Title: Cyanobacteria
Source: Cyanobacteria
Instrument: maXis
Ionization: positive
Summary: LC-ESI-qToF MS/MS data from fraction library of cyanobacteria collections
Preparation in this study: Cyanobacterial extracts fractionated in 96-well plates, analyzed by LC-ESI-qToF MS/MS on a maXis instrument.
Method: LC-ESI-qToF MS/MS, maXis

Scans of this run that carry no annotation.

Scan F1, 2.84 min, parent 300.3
140.1 15
141.1 5
171.1 5
182.0 5
222.1 5
255.0 4
261.2 4
261.4 5
261.6 4
263.6 5
264.2 8
273.1 4
297.1 4
300.3 100

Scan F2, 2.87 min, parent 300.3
140.1 7
171.1 4
173.0 5
207.0 4
220.9 4
235.1 4
239.2 5
240.2 7
248.9 4
264.2 4
265.0 4
279.6 5
291.8 5
300.3 100

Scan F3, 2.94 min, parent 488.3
154.0 10
177.1 10
271.0 11
307.2 10
357.2 10
363.8 11
375.1 12
389.9 10
403.0 11
415.3 10
428.9 12
449.4 11
459.4 12
488.3 100

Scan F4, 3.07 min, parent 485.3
308.7 24
325.6 26
338.3 23
388.2 22
412.3 62
413.3 100
414.3 42
417.3 23
430.3 25
466.3 39
467.3 37
470.3 63
471.3 22
476.8 26

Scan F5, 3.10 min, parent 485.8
217.2 43
261.0 48
267.1 38
337.2 35
412.3 41
413.3 100
417.4 38
463.0 45
466.3 39
470.3 45
483.0 48
484.1 38
484.2 37
485.8 84

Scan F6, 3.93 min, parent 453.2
190.0 3
257.1 3
270.9 3
339.3 3
340.9 3
373.9 3
388.9 3
398.7 3
410.9 3
414.0 4
419.0 4
432.2 3
450.7 5
453.2 100

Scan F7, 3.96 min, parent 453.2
278.1 6
398.8 5
405.9 5
413.0 5
453.2 100

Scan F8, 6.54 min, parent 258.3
48.9 3
138.1 2
146.1 3
157.1 3
176.0 2
177.0 3
179.1 2
181.0 2
201.0 2
229.8 3
233.1 3
256.3 40
258.2 3
258.3 100

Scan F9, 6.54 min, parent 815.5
159.0 6
226.9 6
301.2 7
372.9 6
542.3 6
630.8 5
633.8 6
634.8 6
677.8 6
708.3 6
731.2 6
731.8 6
787.9 7
815.5 100

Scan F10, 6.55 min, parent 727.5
134.0 4
159.0 6
214.1 5
218.9 4
301.2 4
508.7 4
511.7 4
567.3 6
582.7 5
655.4 5
678.9 5
723.5 6
723.9 5
727.5 100

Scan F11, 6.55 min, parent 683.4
133.1 5
159.0 4
199.1 4
200.1 7
214.1 4
240.9 6
284.4 4
324.9 4
371.2 4
406.4 5
425.4 5
432.8 6
506.8 4
683.4 100

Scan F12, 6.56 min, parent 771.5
159.0 2
226.9 2
246.1 2
274.9 2
356.9 3
371.2 2
430.9 2
498.9 2
505.8 2
566.9 2
699.2 3
735.3 2
771.2 2
771.5 100

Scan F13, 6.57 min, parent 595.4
155.1 8
171.1 8
199.1 7
210.1 8
227.0 7
271.1 8
301.2 7
320.3 7
347.2 7
489.1 10
509.3 8
550.9 9
592.4 9
595.4 100

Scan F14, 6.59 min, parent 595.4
142.1 3
200.1 3
213.1 3
227.0 3
246.1 3
288.2 3
331.2 3
369.9 3
419.2 3
509.3 6
541.1 3
556.0 3
595.3 3
595.4 100

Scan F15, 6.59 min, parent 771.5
159.0 12
201.0 5
227.0 9
301.2 5
346.9 6
362.9 8
416.9 5
430.9 6
489.3 5
498.9 5
707.8 6
738.6 6
769.5 5
771.5 100

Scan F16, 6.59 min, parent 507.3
171.1 7
216.6 7
221.1 8
228.0 7
235.1 9
281.2 8
304.9 9
312.9 8
371.2 8
436.2 8
439.2 7
469.3 8
504.3 7
507.3 100

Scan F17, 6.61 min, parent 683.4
210.9 2
213.1 2
227.0 2
229.7 2
351.2 2
359.2 2
531.3 2
573.3 2
592.8 2
627.8 2
644.3 2
675.4 2
678.5 2
683.4 100

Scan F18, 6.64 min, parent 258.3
82.9 3
113.1 3
163.1 4
192.0 3
199.8 4
205.2 3
223.1 3
247.6 3
256.3 3
256.3 10
258.3 100
258.3 3
258.4 3

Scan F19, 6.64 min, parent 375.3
106.5 9
159.0 6
179.7 6
254.6 7
293.2 11
354.4 7
355.2 6
372.3 5
373.2 7
373.3 6
375.1 7
375.2 9
375.3 100

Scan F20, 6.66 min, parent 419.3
142.1 2
171.1 2
200.9 1
258.9 1
285.1 1
303.8 1
309.2 1
333.2 1
341.4 1
373.3 1
397.2 1
417.8 1
419.2 10
419.3 100

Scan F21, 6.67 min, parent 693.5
143.1 9
225.9 7
331.2 7
361.2 8
362.9 8
419.2 9
420.2 11
424.9 8
492.9 7
556.9 9
560.9 6
572.8 7
691.5 8
693.5 100

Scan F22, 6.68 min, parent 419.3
98.1 3
106.3 3
127.0 3
149.0 2
216.9 3
265.1 3
267.0 3
293.1 6
297.3 3
333.2 4
419.2 12
419.3 100
419.5 2
419.5 3

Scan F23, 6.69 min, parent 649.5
159.0 5
199.0 6
200.1 6
305.2 6
341.4 5
378.2 5
437.1 6
446.9 5
447.9 6
465.7 6
558.8 5
563.3 6
618.9 7
649.4 100

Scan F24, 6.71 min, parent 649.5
168.1 5
173.1 5
227.0 4
260.9 5
293.2 4
371.2 4
433.2 5
442.9 5
522.3 5
572.1 5
591.1 5
647.4 8
649.5 100
649.5 10

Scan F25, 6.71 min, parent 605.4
91.3 6
228.8 5
306.2 5
331.2 5
332.2 8
333.2 7
334.2 20
378.9 5
488.8 5
559.7 5
601.6 7
602.5 6
603.5 12
605.4 100

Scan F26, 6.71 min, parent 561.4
287.2 7
288.9 6
311.1 7
311.2 7
347.3 7
379.2 5
463.4 6
466.5 4
529.4 9
559.4 5
559.4 6
561.4 100
561.5 8
561.6 7

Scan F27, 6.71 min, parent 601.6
173.1 21
202.1 18
222.1 17
227.0 23
330.2 31
332.2 22
332.2 100
332.3 19
333.2 36
334.2 28
468.9 19
583.4 20
601.5 19
601.5 69

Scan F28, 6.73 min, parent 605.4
227.0 6
249.2 6
250.2 7
254.1 6
269.0 6
301.2 6
326.3 6
332.2 10
334.2 8
404.9 5
602.5 8
603.5 15
605.4 100
605.5 6

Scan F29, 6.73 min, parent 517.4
175.0 5
175.1 5
242.9 6
244.9 5
256.3 5
285.9 7
290.3 5
301.2 5
334.9 5
401.2 5
452.2 5
494.1 5
515.4 5
517.4 100

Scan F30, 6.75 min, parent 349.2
190.2 7
262.0 6
270.3 14
271.3 5
272.3 6
284.2 9
347.2 7
347.2 13
347.3 7
347.4 6
347.4 5
349.2 100
349.2 7

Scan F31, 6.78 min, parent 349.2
236.1 6
236.9 8
259.2 5
270.3 14
337.6 6
347.2 4
347.2 17
349.1 7
349.2 100
349.2 6

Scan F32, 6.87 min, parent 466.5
129.0 6
227.0 8
228.0 6
281.9 6
283.2 5
338.2 6
362.8 6
377.0 7
451.4 6
463.3 12
464.3 10
464.4 6
466.3 7
466.5 100

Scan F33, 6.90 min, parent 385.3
99.1 5
153.1 7
177.2 5
221.9 6
240.1 7
253.7 5
273.2 6
276.9 6
309.2 4
373.8 7
382.3 6
385.2 21
385.2 6
385.3 100

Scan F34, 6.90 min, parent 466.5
208.0 3
242.3 4
284.3 4
312.8 4
409.4 4
430.2 4
430.8 5
454.1 4
463.1 3
463.3 11
464.3 10
466.2 3
466.3 4
466.5 100

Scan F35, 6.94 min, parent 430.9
159.0 17
171.1 10
226.9 58
227.9 10
294.9 18
311.3 36
312.3 11
329.2 10
428.2 11
428.4 13
428.4 13
429.3 100
431.2 9
431.3 19

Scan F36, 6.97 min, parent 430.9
115.7 11
122.1 9
159.0 17
165.1 10
188.1 8
227.0 57
311.3 8
311.3 12
312.3 8
362.9 11
428.3 8
429.3 78
429.4 9
431.3 100

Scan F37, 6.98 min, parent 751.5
145.1 10
190.9 8
249.1 8
289.1 9
321.2 9
364.2 8
377.2 10
408.9 8
430.9 8
570.9 8
684.5 9
712.0 8
748.4 8
751.5 100

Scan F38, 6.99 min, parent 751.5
117.1 4
195.1 4
227.0 4
235.1 4
430.9 5
462.2 4
482.1 4
683.1 4
690.7 5
710.4 4
711.4 4
748.4 4
751.4 4
751.5 100

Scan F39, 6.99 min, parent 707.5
226.9 11
228.0 6
349.2 10
350.3 5
365.2 6
366.9 7
369.2 7
371.2 5
451.2 5
466.5 9
466.6 6
660.6 5
705.5 6
707.5 100

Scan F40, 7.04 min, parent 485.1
216.9 13
237.1 8
238.3 8
390.1 8
416.0 8
453.8 9
465.6 13
482.3 19
482.8 16
483.2 9
484.8 9
485.1 100
485.2 8
485.3 10

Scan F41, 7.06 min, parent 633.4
159.0 30
160.0 8
227.0 50
279.2 10
294.9 13
295.1 8
305.2 10
351.2 8
362.9 52
367.2 9
430.9 21
556.0 10
631.4 8
633.4 100

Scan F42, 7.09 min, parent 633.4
159.0 21
179.6 10
227.0 51
228.0 10
232.1 9
255.0 11
362.9 41
392.4 9
430.9 33
569.4 9
571.5 9
599.3 11
600.9 11
633.4 100

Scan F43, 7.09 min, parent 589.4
150.1 7
159.0 6
201.0 5
226.9 5
298.9 5
386.2 5
389.9 6
394.3 5
456.8 5
543.4 5
555.3 6
555.9 5
586.9 5
589.4 100

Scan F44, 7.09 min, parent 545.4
241.1 8
264.1 9
305.1 7
337.0 8
374.3 10
499.4 7
511.3 7
513.3 9
525.3 7
542.5 7
542.8 9
543.3 8
545.3 7
545.4 100

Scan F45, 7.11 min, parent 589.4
184.9 10
252.9 7
313.2 7
457.3 9
554.3 6
555.3 13
570.9 7
586.4 7
586.8 7
587.4 12
587.6 10
589.3 6
589.4 100
589.5 7

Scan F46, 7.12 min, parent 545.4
91.0 7
185.1 7
189.0 7
297.8 5
363.9 6
405.2 7
475.3 7
497.3 6
508.3 8
511.3 9
511.8 6
512.3 8
543.4 7
545.4 100

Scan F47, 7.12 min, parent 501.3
227.0 45
228.0 11
242.9 8
245.1 8
250.0 8
294.9 9
301.2 8
362.9 37
445.3 11
467.3 9
467.8 11
499.3 10
499.4 10
501.3 100

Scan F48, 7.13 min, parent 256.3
92.5 2
114.0 3
116.1 2
117.9 2
152.1 2
158.2 2
188.0 3
191.2 2
219.2 2
237.1 2
237.2 2
256.1 4
256.3 100
256.3 6

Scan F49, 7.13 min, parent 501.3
91.0 6
159.0 8
174.9 6
219.1 6
227.0 26
227.0 5
249.1 8
325.3 6
362.9 13
366.9 6
455.3 6
456.3 7
498.3 6
501.3 100

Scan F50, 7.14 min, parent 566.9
75.8 18
159.0 57
162.9 16
166.1 19
183.0 15
227.0 62
362.9 100
430.9 53
466.5 17
498.9 15
533.3 14
565.2 15
566.6 15
567.2 15

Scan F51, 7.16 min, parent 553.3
131.1 1
144.0 1
146.1 1
157.1 1
181.1 2
227.0 2
391.2 2
419.2 5
420.2 3
421.2 2
518.8 2
551.3 2
553.3 100
553.4 1

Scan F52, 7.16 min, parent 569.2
159.0 14
201.9 4
227.0 12
228.0 7
362.9 9
430.9 9
431.6 5
534.3 8
535.8 6
566.6 5
569.2 100
569.3 7
569.4 5
569.5 5

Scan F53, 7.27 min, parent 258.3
48.0 5
123.1 4
157.1 4
179.0 4
181.0 4
188.2 5
189.0 4
189.2 7
193.2 5
233.9 4
256.3 12
256.3 7
258.3 100

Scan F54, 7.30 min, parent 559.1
227.0 4
283.3 4
287.2 3
422.9 3
469.2 3
517.3 3
539.4 3
555.4 5
556.3 3
556.9 3
557.4 5
559.1 85
559.3 4
559.4 100

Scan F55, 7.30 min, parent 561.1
227.0 8
294.9 5
354.9 8
381.3 5
407.9 5
423.2 7
488.9 5
529.3 6
559.1 94
559.4 100
559.5 7
559.6 5
561.1 36
561.4 27

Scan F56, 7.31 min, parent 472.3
214.0 13
226.9 17
293.1 13
357.2 14
376.3 17
404.2 13
407.1 12
425.2 18
438.8 15
464.3 23
469.4 10
472.1 18
472.3 100
472.5 11

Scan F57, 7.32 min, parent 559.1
159.0 6
186.1 5
226.9 11
362.9 4
430.9 4
500.3 4
514.0 4
526.3 4
556.9 4
557.4 6
558.9 4
559.1 64
559.4 100
559.5 6

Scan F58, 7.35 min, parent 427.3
91.0 4
117.4 4
227.0 43
315.1 3
378.9 4
394.8 3
424.3 5
424.8 6
425.2 3
425.3 4
425.4 4
427.2 5
427.3 100
427.4 7

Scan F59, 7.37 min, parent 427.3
155.1 7
157.0 7
159.0 12
184.9 6
225.5 6
227.0 46
332.0 6
370.3 7
372.2 6
385.2 6
424.3 10
424.8 6
425.5 6
427.3 100

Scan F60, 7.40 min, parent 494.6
159.0 15
172.1 9
220.9 11
227.0 15
268.3 10
270.3 9
288.9 8
362.9 17
471.1 8
489.9 9
491.3 16
492.5 11
494.6 100
495.0 11

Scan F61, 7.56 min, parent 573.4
159.0 10
226.9 8
228.0 6
301.2 7
302.2 6
362.9 6
437.2 18
438.2 9
457.2 5
473.2 5
570.4 15
571.4 9
573.4 100
573.6 5

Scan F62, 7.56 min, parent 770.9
159.0 29
227.0 100
228.0 18
307.2 11
362.9 24
430.9 53
466.5 10
498.9 25
573.2 10
657.6 10
690.9 10
705.5 12
762.8 10
767.5 11

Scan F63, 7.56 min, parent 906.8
133.0 10
227.0 100
362.9 33
430.9 25
437.2 14
498.9 10
634.9 14
641.1 9
702.9 23
770.9 29
772.8 13
777.2 10
848.8 11
887.5 10

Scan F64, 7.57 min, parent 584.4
160.0 6
226.9 14
243.9 6
280.3 6
362.9 6
378.9 6
379.9 5
430.9 6
474.5 7
514.3 5
547.8 11
563.4 7
581.3 7
584.4 100

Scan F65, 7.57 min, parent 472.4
159.0 16
227.0 16
233.2 18
269.0 22
302.9 19
378.0 18
399.3 18
441.2 17
469.3 22
472.1 37
472.3 20
472.3 17
472.4 100
472.5 18

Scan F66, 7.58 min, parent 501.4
91.0 10
159.0 16
184.9 17
227.0 100
228.0 13
235.1 15
263.1 10
291.2 10
362.9 19
363.9 11
388.9 10
499.4 13
501.4 42
501.5 13

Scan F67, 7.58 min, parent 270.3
71.3 3
130.2 4
133.6 4
173.1 3
195.1 3
224.5 3
229.2 3
233.0 3
243.8 3
254.9 3
255.9 3
268.7 4
270.3 100
270.3 10

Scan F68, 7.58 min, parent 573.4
184.9 7
305.2 9
320.7 7
371.2 7
438.2 6
438.2 7
466.4 7
531.5 6
540.3 6
540.8 6
541.3 9
570.4 10
571.4 11
573.4 100

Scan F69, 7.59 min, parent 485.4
137.1 8
159.0 8
222.9 9
226.9 7
353.1 9
439.0 7
450.7 10
478.3 7
481.8 10
482.3 16
482.5 7
482.8 16
483.3 8
485.3 100

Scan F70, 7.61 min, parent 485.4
156.1 5
219.1 6
227.0 8
270.8 5
293.0 5
351.0 5
482.3 11
482.5 7
482.8 12
483.3 6
483.5 10
485.1 5
485.3 5
485.3 100

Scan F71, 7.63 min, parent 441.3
159.0 6
220.3 7
371.2 15
372.2 8
438.2 8
438.3 6
438.5 11
438.8 9
439.3 7
439.3 5
441.3 100

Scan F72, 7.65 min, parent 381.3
109.1 6
110.1 3
145.9 2
147.9 2
158.2 2
159.0 2
227.0 4
242.3 2
305.1 2
311.1 2
344.2 2
379.3 2
381.2 2
381.3 100

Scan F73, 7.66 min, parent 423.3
46.7 5
147.0 5
147.1 5
151.1 5
218.9 6
227.0 12
230.9 5
251.2 5
353.3 6
385.2 4
421.2 5
421.4 10
423.3 100

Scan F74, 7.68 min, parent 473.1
116.1 17
128.1 4
129.1 5
172.1 42
173.1 8
174.1 4
262.9 4
276.2 4
286.0 5
301.0 4
471.1 100
471.4 22
473.1 75
473.3 5

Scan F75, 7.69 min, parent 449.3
161.1 6
227.0 6
238.7 5
242.9 5
336.3 5
381.3 100
382.3 35
383.3 7
403.3 14
432.5 5
446.3 7
446.4 7
447.3 5
449.2 5

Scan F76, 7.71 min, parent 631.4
159.0 41
227.0 85
277.2 10
294.9 10
362.9 64
382.3 9
430.9 65
431.0 13
498.9 24
521.3 13
592.8 9
629.9 11
629.9 12
631.4 100

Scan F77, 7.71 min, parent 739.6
159.0 14
216.9 7
227.0 22
323.4 7
381.3 100
382.3 24
430.9 7
467.2 6
695.0 7
735.5 10
736.0 7
736.5 7
737.5 7
739.5 7

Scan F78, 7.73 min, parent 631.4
75.4 8
91.0 13
159.0 24
227.0 65
277.2 8
293.0 8
294.9 10
313.3 8
339.3 8
362.9 34
371.1 8
430.9 37
628.4 15
631.4 100

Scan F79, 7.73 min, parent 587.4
159.0 14
219.1 10
227.0 25
264.9 9
301.2 10
353.3 10
362.9 9
476.4 9
520.3 9
523.2 10
584.9 15
585.4 20
587.4 100
587.5 22

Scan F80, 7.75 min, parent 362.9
82.9 6
157.7 6
159.0 59
178.6 5
223.9 7
227.0 100
228.0 6
233.1 5
263.1 6
343.3 7
361.2 6
361.4 6
363.2 17
363.3 6

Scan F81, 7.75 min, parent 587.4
175.0 7
226.9 12
244.9 7
286.3 7
311.9 7
362.9 7
376.2 7
454.2 8
584.4 9
584.9 7
585.4 6
585.9 7
587.4 100
587.5 13

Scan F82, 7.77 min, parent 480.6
143.0 4
195.1 5
226.9 13
243.7 4
258.3 4
345.2 4
415.3 4
417.4 5
447.3 4
450.2 7
477.3 5
478.5 7
480.3 7
480.5 100

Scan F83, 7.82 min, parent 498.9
91.6 6
159.0 24
227.0 100
228.0 11
294.9 13
362.9 5
362.9 15
430.9 9
495.6 10
496.3 11
496.6 12
496.8 12
497.1 5
497.3 13

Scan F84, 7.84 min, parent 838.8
159.0 13
227.0 100
294.9 26
362.9 36
430.9 68
498.9 28
566.9 53
567.9 18
634.9 24
702.9 73
703.9 23
770.8 21
838.6 12
838.9 18

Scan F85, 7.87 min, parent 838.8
159.0 21
222.7 8
227.0 100
228.0 17
294.9 15
362.9 23
430.9 57
466.5 9
498.9 11
566.9 54
567.9 14
634.9 22
702.9 40
770.9 12

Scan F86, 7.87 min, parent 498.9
159.0 12
159.0 5
160.0 5
227.0 100
294.9 6
362.9 15
394.9 5
430.9 7
434.9 5
495.6 7
496.3 10
496.6 13
496.8 5
497.3 10

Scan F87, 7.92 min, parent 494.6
140.1 7
159.0 13
191.0 7
227.0 27
271.3 8
277.1 6
356.8 7
362.9 19
371.0 7
453.8 8
460.8 8
492.6 20
494.3 8
494.6 100

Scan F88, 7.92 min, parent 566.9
46.2 10
159.0 21
227.0 100
260.0 8
294.9 24
298.9 8
309.3 9
327.9 8
362.9 32
430.9 31
466.5 15
482.3 9
496.3 8
533.8 8

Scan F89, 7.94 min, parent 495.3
51.0 1
159.0 1
227.0 14
242.3 1
294.9 2
362.9 6
381.3 1
385.2 1
430.9 2
492.5 3
493.5 2
495.0 2
495.3 100
495.6 16

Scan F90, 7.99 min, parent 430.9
144.1 4
159.0 15
167.9 3
227.0 100
227.0 3
228.0 8
296.1 4
320.9 3
329.3 3
362.9 6
428.2 3
428.7 4
429.3 5
431.3 11

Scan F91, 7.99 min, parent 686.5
159.0 8
178.1 9
213.1 9
215.1 9
227.0 28
243.9 9
360.3 11
362.9 17
420.9 9
681.2 9
684.0 19
686.4 100
686.5 14
686.8 11
